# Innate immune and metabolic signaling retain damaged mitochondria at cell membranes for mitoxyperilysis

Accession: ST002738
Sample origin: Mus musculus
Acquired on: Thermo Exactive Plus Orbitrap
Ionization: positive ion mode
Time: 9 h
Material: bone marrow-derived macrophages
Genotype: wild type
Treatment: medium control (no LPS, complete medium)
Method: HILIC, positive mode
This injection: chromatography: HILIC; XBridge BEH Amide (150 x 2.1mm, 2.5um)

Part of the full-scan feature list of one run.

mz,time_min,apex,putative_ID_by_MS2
542.018,17.71,2.9e7,
460.015,17.71,2.6e7,
378.011,17.71,2.4e7,
624.019,17.71,1.7e7,
706.022,17.71,1.4e7,
788.025,17.71,1.0e7,
870.027,17.71,6.4e6,
362.094,17.75,3.9e7,
444.097,17.75,8.0e6,
526.101,17.75,7.7e6,
302.073,17.75,6.1e6,
104.107,17.79,2.8e8,
280.091,17.79,1.5e8,C8H20NO6P [M+Na]+
601.055,17.79,2.1e7,
537.194,17.79,9.8e6,
683.056,17.79,9.0e6,
448.142,17.79,7.3e6,
765.058,17.79,6.9e6,
258.109,17.79,4.8e6,
608.103,17.79,4.3e6,
847.061,17.79,4.0e6,
191.040,17.82,6.9e7,
355.045,17.82,3.5e7,
519.052,17.82,1.9e7,
169.058,17.82,1.7e7,C5H10N2O3 [M+Na]+
437.048,17.82,1.6e7,
273.043,17.82,1.1e7,
151.048,17.82,4.1e6,
199.990,17.86,3.1e7,
178.008,17.86,2.4e7,
281.993,17.86,2.3e7,
363.996,17.86,1.1e7,
610.004,17.86,7.2e6,
164.930,17.90,5.9e7,
350.917,17.90,1.6e7,
246.932,17.90,1.5e7,
268.915,17.90,1.5e7,
142.948,17.90,1.5e7,
445.999,17.90,1.1e7,
328.935,17.90,1.1e7,
528.002,17.90,1.0e7,
596.926,17.90,7.5e6,
432.920,17.90,6.1e6,
692.006,17.90,5.8e6,
514.924,17.90,5.1e6,
574.944,17.90,4.9e6,
774.009,17.90,4.1e6,
186.912,17.93,7.7e6,
678.928,17.93,7.4e6,
492.941,17.93,7.1e6,
760.930,17.93,5.5e6,
314.019,17.97,2.4e7,
150.014,17.97,2.4e7,
560.028,17.97,8.0e6,
478.025,17.97,6.9e6,
555.966,17.97,6.8e6,
514.966,17.97,5.6e6,
396.022,17.97,5.3e6,
642.030,17.97,4.5e6,
596.968,18.01,7.2e6,
678.970,18.01,5.8e6,
719.971,18.01,4.4e6,
260.026,18.08,6.7e6,
424.032,18.08,5.5e6,
238.045,18.08,4.2e6,
670.041,18.08,4.1e6,
637.968,18.12,6.0e6,
177.024,18.12,4.9e6,
884.018,18.16,6.0e6,
843.016,18.20,4.8e7,
802.015,18.20,7.9e6,
720.013,18.20,5.9e6,
667.975,18.31,4.4e6,
164.920,18.35,2.4e7,
246.923,18.35,9.8e6,
328.926,18.35,9.1e6,
410.929,18.35,6.7e6,
492.932,18.35,5.1e6,
585.972,18.35,5.1e6,
626.973,18.35,4.4e6,
574.935,18.35,4.2e6,
656.937,18.35,4.2e6,
738.940,18.35,4.2e6,
203.052,18.38,6.5e6,
225.034,18.38,4.8e6,
237.996,18.46,4.8e6,
433.004,18.68,2.0e8,
268.998,18.80,6.2e8,
186.995,18.83,2.0e8,
351.000,18.83,1.4e8,
254.982,18.95,4.9e6,
104.992,19.06,2.2e8,
568.184,19.29,1.2e7,
207.972,19.40,1.1e7,
289.975,19.40,4.6e6,
185.990,19.55,7.2e6,
613.157,19.63,1.4e7,
635.139,19.63,1.2e7,
657.121,19.63,7.6e6,
307.082,19.63,7.3e6,
679.102,19.63,6.3e6,
771.261,19.83,7.5e6,
310.039,19.94,9.2e6,
228.037,19.98,1.6e7,
770.277,20.26,5.8e6,
206.055,20.30,3.7e7,
262.150,20.34,7.0e6,
218.150,20.38,8.9e6,C9H20N3O3+
131.118,20.42,1.3e7,C6H15N2O+
89.060,20.42,1.0e7,
276.155,20.42,7.5e6,C11H21N3O5 [M+H]+
184.073,20.46,1.7e8,C5H15NO4P+
367.138,20.46,3.9e6,C10H29N2O8P2+
246.155,20.50,4.3e6,C9H20N5O3+
730.235,20.50,4.1e6,C26H45NNaO21+
275.171,20.70,6.8e6,
204.134,20.74,4.3e6,
156.077,20.78,1.4e7,histidine; C6H9N3O2 [M+H]+
375.223,20.78,4.5e6,C16H31N4O6+
218.150,20.82,2.4e7,C9H20N3O3+
454.202,21.02,4.1e6,C17H32N3O11+
204.134,21.62,1.1e7,
203.150,21.95,9.2e6,
399.143,21.99,1.4e7,S-adenosyl-L-methionine; C15H22N6O5S [M+H]+
244.165,21.99,3.9e6,
260.196,22.03,9.2e6,C12H26N3O3+
246.181,22.11,5.7e6,C11H24N3O3+
157.170,22.27,4.1e6,4-Amino-2;2;6;6-tetramethylpyridine; C9H20N2 [M+H]+
161.128,22.31,2.0e7,
144.102,22.31,1.1e7,C7H14NO2+
189.159,22.31,7.0e6,C9H21N2O2+
147.113,22.39,5.6e7,
130.086,22.39,3.9e7,C6H12NO2+
84.081,22.39,5.9e6,
169.095,22.39,4.6e6,
175.119,22.43,2.5e8,Arginine; C6H14N4O2 [M+H]+
130.097,22.43,1.1e7,
127.098,22.47,5.1e6,C5H11N4+
325.160,22.79,2.4e7,
487.213,22.87,8.0e6,C18H35N2O13+
124.087,23.03,4.0e6,
60.045,23.11,4.0e6,
343.144,26.00,1.3e7,
155.974,26.61,4.5e6,
142.035,27.78,2.1e7,
160.045,27.78,7.5e6,
184.045,27.78,6.2e6,
161.029,27.78,3.9e6,
124.024,27.94,1.5e7,
98.975,30.47,5.1e6,
158.012,30.51,5.3e6,
89.060,31.40,1.3e7,
107.070,34.89,2.4e7,C4H11O3+
89.060,39.47,1.3e7,
314.304,40.33,4.0e6,
60.045,41.59,3.4e7,
271.262,41.67,4.6e6,C17H35O2+
155.974,41.87,6.4e6,
173.985,41.87,4.1e6,
139.123,43.30,4.0e6,
